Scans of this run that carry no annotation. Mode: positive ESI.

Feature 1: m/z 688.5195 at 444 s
m/e: 89.056 133.082 134.092 169.200 175.095 177.087 177.113 220.931 221.133 337.103 371.213 375.245 376.247 379.150 453.291 619.434 671.492 688.530
norm. int.: 20 50 10 9 18 10 22 9 19 33 10 100 17 81 10 19 11 19

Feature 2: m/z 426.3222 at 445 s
m/e: 89.054 133.083 144.077 159.098 177.109 202.078 221.132 260.127 283.183 302.141 309.229 309.279 310.280 324.325 333.186 372.234 420.225 424.182
norm. int.: 16 80 11 10 47 12 12 12 17 13 10 100 16 74 15 12 10 43

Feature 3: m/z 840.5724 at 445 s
m/e: 89.053 133.083 177.109 178.111 261.181 267.161 337.104 365.125 417.260 419.283 423.243 515.722 542.145 545.314 836.612 837.358 837.631 840.572
norm. int.: 3 3 2 3 1 2 6 2 1 2 1 1 1 1 1 1 2 100

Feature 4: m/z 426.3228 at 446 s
m/e: 89.054 133.082 177.106 180.982 239.138 265.243 289.153 301.141 302.136 309.273 310.281 324.323 325.326 371.213 377.212 419.220 423.175 424.178
norm. int.: 13 33 10 7 7 7 7 14 9 45 8 27 7 13 8 7 12 100

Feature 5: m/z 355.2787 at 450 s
m/e: 79.049 116.980 118.034 157.023 170.092 183.143 231.138 255.169 273.186 275.147 295.203 307.137 310.301 315.133 335.185 353.197 353.262 355.277
norm. int.: 4 6 4 4 4 5 3 5 5 3 4 5 3 4 12 6 4 100

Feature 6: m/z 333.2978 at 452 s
m/e: 91.050 105.029 106.033 117.067 122.039 148.950 149.055 150.059 150.952 171.014 183.049 207.100 215.054 217.127 240.271 241.270 250.166 314.079
norm. int.: 5 72 6 4 2 2 100 13 2 2 3 2 2 2 5 3 2 2

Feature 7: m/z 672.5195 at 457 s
m/e: 89.054 103.033 127.139 131.064 133.082 163.072 177.108 221.137 239.147 339.115 355.280 356.284 357.293 365.137 459.277 635.399 655.495 672.518
norm. int.: 9 10 8 7 38 11 26 21 8 6 100 50 7 7 7 8 18 21

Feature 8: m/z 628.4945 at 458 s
m/e: 103.034 111.112 133.083 161.095 164.918 177.112 197.226 221.135 311.252 337.104 338.104 365.132 393.349 411.358 412.362 416.259 611.473 628.497
norm. int.: 12 12 24 9 8 13 9 13 33 100 46 12 35 21 13 11 19 16

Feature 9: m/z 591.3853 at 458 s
m/e: 139.068 157.092 163.111 176.986 189.122 197.140 255.207 262.997 277.150 311.259 337.101 355.284 372.188 503.331 577.188 589.391 589.424 591.384
norm. int.: 4 3 4 4 4 4 4 4 9 5 7 4 5 5 4 83 90 100

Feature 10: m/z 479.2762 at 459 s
m/e: 89.054 133.083 136.996 147.017 155.008 172.997 175.011 177.108 191.007 193.059 200.991 219.003 220.006 237.017 275.064 283.171 293.076 349.144
norm. int.: 6 12 35 5 4 4 3 5 26 8 19 100 5 7 5 10 4 3

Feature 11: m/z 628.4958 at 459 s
m/e: 89.055 103.034 133.084 159.113 175.092 177.108 300.983 311.249 312.255 337.103 338.107 339.111 411.359 415.255 429.369 430.376 611.476 628.500
norm. int.: 8 12 30 12 8 22 8 36 8 100 27 9 22 14 15 9 18 18

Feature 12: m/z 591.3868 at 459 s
m/e: 85.097 105.028 133.080 163.071 225.109 271.198 279.154 283.272 337.103 338.106 384.092 410.347 531.382 547.360 573.386 589.395 589.424 591.388
norm. int.: 4 4 4 4 4 4 6 4 6 6 4 4 4 5 4 90 97 100

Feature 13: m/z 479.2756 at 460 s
m/e: 89.054 109.001 133.082 136.997 147.018 163.012 177.109 191.006 193.055 195.119 200.991 219.002 237.016 275.064 283.174 293.073 421.348 465.377
norm. int.: 16 7 26 44 5 6 15 28 5 5 17 100 10 12 15 6 4 8

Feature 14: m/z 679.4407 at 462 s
m/e: 184.070 188.095 193.134 209.114 243.099 261.105 297.183 325.198 337.102 338.104 339.119 361.229 365.134 366.136 367.141 445.232 677.476 679.442
norm. int.: 4 1 1 1 2 1 2 2 50 9 1 1 100 23 2 3 21 15

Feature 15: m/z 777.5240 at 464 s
m/e: 179.063 199.003 293.113 315.093 325.199 355.279 356.282 357.285 389.175 390.170 423.252 424.252 425.256 445.143 445.230 446.233 447.234
norm. int.: 1 1 1 1 2 95 21 3 3 1 2 4 2 1 100 22 3

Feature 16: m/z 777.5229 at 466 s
m/e: 237.048 315.094 355.280 356.283 357.289 389.167 390.174 423.247 424.255 445.230 446.234 447.235
norm. int.: 2 2 90 18 3 4 1 2 2 100 20 3

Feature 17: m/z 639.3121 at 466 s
m/e: 217.101 269.133 270.134 325.195 326.201 327.201 337.102 338.105 339.111
norm. int.: 2 2 1 100 18 3 72 16 2

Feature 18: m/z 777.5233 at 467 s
m/e: 180.989 315.096 355.280 355.345 356.284 357.285 389.176 423.253 445.230 446.235 447.237 461.213
norm. int.: 2 3 87 1 16 3 4 1 100 22 4 3

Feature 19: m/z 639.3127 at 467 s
m/e: 133.080 325.196 325.279 326.199 327.203 337.102 337.271 338.105 339.107 355.281 427.350 445.367 637.423
norm. int.: 1 100 1 17 2 75 1 18 3 2 1 2 1

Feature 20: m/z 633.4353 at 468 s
m/e: 139.073 145.081 149.134 210.112 303.144 303.218 325.198 337.103 338.106 365.129 379.193 396.369 397.366 416.392 425.218 493.302 631.413 633.440
norm. int.: 2 4 2 3 2 5 6 24 5 3 3 3 3 3 3 3 9 100

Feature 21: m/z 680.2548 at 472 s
m/e: 179.140 243.098 337.102 338.107 339.105 343.222 365.135 366.137 367.135 369.255 369.296 445.227 500.429 677.473 678.427 678.479
norm. int.: 1 2 46 12 1 1 100 23 4 1 1 1 1 7 1 7

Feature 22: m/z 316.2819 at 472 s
m/e: 50.970 91.053 95.080 105.030 106.032 109.096 119.082 141.166 149.005 149.026 149.057 150.059 151.056 167.056 179.124 217.114 246.915 251.051
norm. int.: 4 4 6 99 14 4 3 4 3 3 100 11 5 5 3 5 4 4

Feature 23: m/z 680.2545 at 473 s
m/e: 227.127 243.096 337.102 338.102 339.115 355.278 365.134 366.139 367.141 369.296 677.476 678.485
norm. int.: 1 1 42 7 1 2 100 21 3 1 5 6

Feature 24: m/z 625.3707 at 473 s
m/e: 149.055 159.113 163.069 177.111 213.159 311.253 312.254 325.192 337.103 338.107 381.349 395.364 399.359 409.343 413.368 427.353 428.358 623.388
norm. int.: 5 4 11 6 4 25 5 7 100 19 10 5 3 7 5 14 4 4

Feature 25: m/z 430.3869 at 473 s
m/e: 81.063 95.078 109.097 115.072 125.055 149.055 150.055 151.072 159.110 163.145 179.067 182.121 201.162 207.062 208.066 241.193 311.291 312.296
norm. int.: 5 6 4 5 7 4 5 4 4 5 22 5 5 10 7 5 100 36

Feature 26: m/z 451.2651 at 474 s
m/e: 87.039 105.030 109.094 133.083 149.056 151.149 154.146 164.918 165.088 180.070 193.083 197.128 239.185 287.200 319.209 395.201 448.307 451.264
norm. int.: 7 12 9 31 16 6 7 8 6 8 7 7 9 6 7 16 8 100

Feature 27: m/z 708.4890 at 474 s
m/e: 137.054 142.081 154.081 172.095 190.105 306.859 337.106 355.281 365.134 366.136 367.147 510.408 528.425 529.431 530.440 546.433 547.439 708.490
norm. int.: 5 5 11 12 8 3 4 9 100 23 3 9 61 14 5 12 5 5

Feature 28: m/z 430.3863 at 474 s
m/e: 93.065 95.084 125.054 135.077 149.133 151.071 172.123 175.149 179.063 180.068 197.080 207.060 208.060 249.222 257.144 309.283 311.291 312.293
norm. int.: 8 4 11 6 6 4 4 4 31 5 6 23 4 4 5 5 100 24

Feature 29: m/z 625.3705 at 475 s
m/e: 85.098 105.029 133.086 149.056 163.072 164.074 261.112 311.254 312.254 325.200 337.103 337.141 338.105 381.351 395.361 409.124 411.359 427.352
norm. int.: 4 9 5 6 21 6 5 22 5 4 100 6 18 6 5 6 4 8

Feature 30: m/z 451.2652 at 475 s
m/e: 109.099 121.096 135.076 168.174 179.066 181.076 187.106 189.123 209.066 239.144 243.173 247.168 264.943 317.208 321.236 387.323 395.204 451.264
norm. int.: 5 7 5 7 5 5 6 10 6 6 5 8 6 6 7 5 14 100

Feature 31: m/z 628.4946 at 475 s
m/e: 89.054 133.083 149.058 162.076 177.110 261.109 311.259 312.262 325.200 337.101 338.106 395.374 409.126 410.126 413.374 414.377 428.355 507.194
norm. int.: 16 24 9 6 9 29 18 8 8 100 55 11 31 10 21 8 8 13

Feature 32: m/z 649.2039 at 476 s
m/e: 149.056 337.102 338.105 355.278 365.136 527.162 647.443 649.201
norm. int.: 6 100 15 1 3 2 1 25

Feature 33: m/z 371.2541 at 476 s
m/e: 99.127 107.080 116.981 119.078 145.100 161.090 179.068 179.106 211.142 278.066 291.211 304.112 311.235 324.323 325.326 337.197 353.250 369.302
norm. int.: 8 8 6 8 7 6 6 8 7 8 7 7 8 100 23 8 12 38

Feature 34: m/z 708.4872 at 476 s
m/e: 89.057 102.063 154.082 171.114 271.167 337.117 355.280 365.134 366.137 367.139 373.214 397.238 451.265 455.043 510.403 528.423 529.420 547.431
norm. int.: 3 2 5 2 2 5 7 100 28 6 2 2 3 2 4 17 3 3

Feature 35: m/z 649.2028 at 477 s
m/e: 149.055 163.073 311.252 337.102 338.105 365.132 527.167 647.457 649.204
norm. int.: 8 1 1 100 13 1 2 2 36

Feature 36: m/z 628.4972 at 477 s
m/e: 89.051 105.029 133.082 149.056 175.095 177.109 261.108 311.255 312.250 325.196 337.103 338.106 395.367 409.124 411.361 415.255 507.207 611.465
norm. int.: 9 15 42 31 11 22 43 31 6 10 100 45 8 30 6 9 17 8

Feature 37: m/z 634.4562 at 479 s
m/e: 83.080 97.056 150.058 311.256 319.214 331.141 337.105 343.220 344.217 347.258 348.257 471.304 508.198 631.241 631.416 632.240 632.415 634.461
norm. int.: 7 7 8 11 8 7 31 7 8 15 7 7 8 21 49 12 93 100

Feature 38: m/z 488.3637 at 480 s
m/e: 113.018 139.074 157.100 159.109 168.987 169.112 174.126 191.138 200.158 233.075 259.197 267.113 275.234 295.178 329.219 426.330 485.325 488.362
norm. int.: 9 8 6 7 8 6 7 7 6 7 6 6 6 7 6 7 10 100

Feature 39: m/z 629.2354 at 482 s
m/e: 105.029 133.083 163.074 164.078 261.108 262.108 287.088 311.261 337.099 338.110 365.133 409.124 410.130 413.374 429.367 507.195 508.201 629.234
norm. int.: 2 2 5 3 44 5 4 2 6 3 2 39 5 2 2 18 4 100

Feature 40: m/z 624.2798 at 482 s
m/e: 105.029 149.019 163.071 164.074 165.081 207.062 234.124 261.103 307.085 311.258 326.207 330.256 337.103 337.157 395.368 411.360 427.351 429.365
norm. int.: 32 4 100 8 4 4 3 3 3 3 4 3 60 3 4 7 7 4

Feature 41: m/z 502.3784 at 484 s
m/e: 105.033 131.084 149.055 159.077 173.030 175.088 181.113 191.071 219.169 276.941 284.302 286.174 317.103 326.156 374.228 444.324 459.159 502.376
norm. int.: 6 6 5 5 5 7 6 6 5 6 7 5 6 5 8 5 5 100

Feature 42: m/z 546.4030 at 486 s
m/e: 93.065 109.029 109.099 151.143 164.917 199.129 210.116 233.078 261.108 265.171 267.119 337.103 338.104 365.136 437.279 479.273 485.318 546.408
norm. int.: 5 4 4 5 4 4 4 17 4 3 7 100 30 4 4 6 5 42

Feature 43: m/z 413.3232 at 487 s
m/e: 107.082 121.097 134.103 145.103 157.095 161.126 163.108 177.116 189.170 207.049 217.200 223.085 249.006 259.234 283.263 411.326 411.361 413.322
norm. int.: 11 8 9 6 5 8 7 7 6 5 6 6 6 5 5 6 26 100

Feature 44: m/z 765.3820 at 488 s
m/e: 177.109 325.270 335.211 337.102 338.106 339.116 365.128 395.211 417.318 451.265 452.268 453.262
norm. int.: 1 1 1 27 5 1 2 1 1 100 24 4

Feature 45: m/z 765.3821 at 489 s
m/e: 337.103 338.107 339.110 449.254 451.264 451.448 452.268 452.505 453.269 454.283
norm. int.: 36 11 1 2 100 1 24 1 5 2

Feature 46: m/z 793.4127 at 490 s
m/e: 111.070 133.083 235.127 243.099 337.102 338.111 365.134 366.137 367.139 369.294 392.333 451.265 452.265 453.277 477.247 478.246 479.260 493.703
norm. int.: 3 7 3 3 27 5 93 26 5 6 3 100 40 4 12 4 4 4

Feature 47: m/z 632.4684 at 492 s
m/e: 98.124 131.066 133.084 148.079 163.077 165.087 288.313 289.249 317.926 333.273 337.103 365.135 394.355 548.889 613.417 615.456 629.414 630.445
norm. int.: 24 27 45 22 26 34 22 44 25 90 100 23 25 26 44 23 35 22

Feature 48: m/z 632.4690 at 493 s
m/e: 89.056 99.113 133.085 149.055 166.087 175.093 177.106 227.160 234.076 333.280 334.277 337.105 338.127 365.127 403.222 560.305 613.392 630.478
norm. int.: 100 45 62 51 46 77 44 45 48 70 74 74 47 59 49 48 52 53

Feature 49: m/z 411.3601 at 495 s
m/e: 91.049 95.072 109.061 125.055 135.118 137.128 139.107 145.097 153.094 159.108 163.117 178.160 191.177 195.122 199.141 252.129 311.292 411.358
norm. int.: 34 20 20 32 31 23 30 43 27 21 31 21 19 25 22 25 21 100

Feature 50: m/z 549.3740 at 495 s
m/e: 101.054 119.078 165.056 169.018 215.181 233.080 235.099 235.134 235.162 260.113 275.160 337.106 338.106 377.304 384.213 439.027 547.354 549.370
norm. int.: 4 4 4 5 4 12 4 5 4 4 4 60 18 5 5 5 8 100

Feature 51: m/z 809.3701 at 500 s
m/e: 164.916 175.089 257.193 283.258 316.139 337.103 338.107 393.213 439.198 455.068 465.330 473.283 495.254 495.337 496.256 497.261 688.482 792.525
norm. int.: 2 1 1 3 1 22 7 1 2 1 3 2 100 1 29 5 1 1

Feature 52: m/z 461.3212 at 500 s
m/e: 85.097 94.069 95.082 105.065 145.092 169.099 183.112 197.130 199.105 211.142 227.178 233.075 239.180 299.272 379.339 426.337 458.350 461.322
norm. int.: 5 5 9 7 5 5 6 9 6 7 9 5 9 5 11 7 7 100

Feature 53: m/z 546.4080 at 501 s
m/e: 90.962 133.094 150.063 162.133 165.092 203.145 223.022 225.036 290.265 298.927 307.056 316.281 337.101 338.104 339.117 418.246 544.868 546.403
norm. int.: 5 7 5 4 8 4 6 4 5 5 6 5 95 14 5 5 5 100

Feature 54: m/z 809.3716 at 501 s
m/e: 184.070 283.262 337.100 338.106 365.128 365.193 393.201 439.198 465.269 465.329 466.343 493.261 493.334 495.159 495.254 495.391 496.258 497.267
norm. int.: 3 3 30 5 2 2 3 2 3 10 3 2 4 3 100 2 27 8

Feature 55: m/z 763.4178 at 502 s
m/e: 177.108 184.072 215.185 226.951 283.261 293.228 313.265 337.105 338.109 365.139 403.241 445.226 446.231 449.302 450.301 451.274 451.307 761.512
norm. int.: 5 4 3 3 5 4 3 9 5 4 4 13 4 100 37 6 7 5

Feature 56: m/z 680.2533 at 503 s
m/e: 243.096 337.103 338.106 339.104 365.134 366.138 367.139 615.420 677.230
norm. int.: 2 51 8 1 100 22 5 2 1

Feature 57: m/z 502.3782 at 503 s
m/e: 97.099 107.081 111.077 135.128 142.085 147.074 147.112 149.091 185.098 203.053 227.013 269.171 283.168 289.707 334.284 449.314 500.332 502.378
norm. int.: 4 6 3 3 4 3 3 3 3 3 4 3 3 5 4 4 4 100

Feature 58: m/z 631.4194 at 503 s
m/e: 133.081 147.036 149.053 149.128 163.140 164.917 203.060 203.140 295.230 305.138 313.205 337.101 365.147 377.080 395.362 421.235 629.411 631.419
norm. int.: 11 9 9 12 8 10 14 10 12 9 9 28 12 9 12 9 11 100

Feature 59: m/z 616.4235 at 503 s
m/e: 105.030 149.055 153.125 203.020 203.050 227.173 244.122 250.779 267.116 297.315 305.215 337.103 338.110 381.326 612.885 613.400 614.424 616.423
norm. int.: 6 13 5 6 42 7 7 7 6 6 5 100 31 6 7 10 7 71

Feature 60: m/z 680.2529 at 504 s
m/e: 243.095 337.066 337.103 338.106 365.134 365.205 366.138 367.139 514.409 515.406 677.234
norm. int.: 2 1 48 11 100 1 25 5 1 1 1

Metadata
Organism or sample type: Homo sapiens
Acquired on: maXis
Study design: Swab samples from pediatric cystic fibrosis patients were profiled by LC-MS/MS for metabolomics.
Run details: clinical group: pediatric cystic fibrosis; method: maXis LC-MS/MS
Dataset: Pediatric CF samples
